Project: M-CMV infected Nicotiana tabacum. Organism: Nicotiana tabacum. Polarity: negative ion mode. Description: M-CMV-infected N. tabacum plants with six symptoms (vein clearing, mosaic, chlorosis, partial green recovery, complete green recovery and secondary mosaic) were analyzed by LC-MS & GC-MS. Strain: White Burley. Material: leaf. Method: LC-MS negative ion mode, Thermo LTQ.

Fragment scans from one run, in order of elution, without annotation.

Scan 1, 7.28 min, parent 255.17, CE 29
m/z:
94.88 125.74 158.22 171.82 191.84 192.92 210.96 211.98 214.98 218.19 218.97 231.88 232.73 237.12 238.28 239.55 242.95 245.83 255.28
int:
2 4 2 2 7 7 11 13 8 6 5 4 8 50 3 5 5 11 100

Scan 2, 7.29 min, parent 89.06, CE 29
m/z:
87.85 88.78
int:
11 100

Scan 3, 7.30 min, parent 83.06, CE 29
m/z:
81.92 82.86
int:
4 100

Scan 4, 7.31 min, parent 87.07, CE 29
m/z:
85.73 86.67
int:
8 100

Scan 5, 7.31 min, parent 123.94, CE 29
m/z:
61.69 79.55 92.95 94.38 103.87 104.93 123.90
int:
100 89 4 2 3 12 55

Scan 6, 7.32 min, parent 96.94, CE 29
m/z:
52.68 96.81
int:
3 100

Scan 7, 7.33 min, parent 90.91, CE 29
m/z:
58.91 72.92 73.90 90.85
int:
1 1 1 100

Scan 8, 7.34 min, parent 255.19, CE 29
m/z:
98.78 164.84 169.07 176.11 176.98 181.03 183.05 194.07 195.08 209.19 210.00 211.04 225.24 227.21 230.18 231.02 237.12 237.92 241.00 241.85 245.39 246.02 255.32
int:
5 5 12 3 5 13 3 5 4 9 3 14 11 2 3 3 74 23 27 9 6 14 100

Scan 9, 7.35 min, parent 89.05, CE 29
m/z:
87.87 88.78
int:
8 100

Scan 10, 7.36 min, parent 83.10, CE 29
m/z:
82.86
int:
100

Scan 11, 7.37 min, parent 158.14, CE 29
m/z:
110.83 111.80 112.93 114.92 126.93 138.88 140.96 158.08
int:
1 3 2 1 1 3 1 100

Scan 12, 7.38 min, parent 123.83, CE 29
m/z:
58.96 59.84 61.72 79.61 103.78 104.76 105.89 123.87
int:
3 3 85 100 8 15 5 67
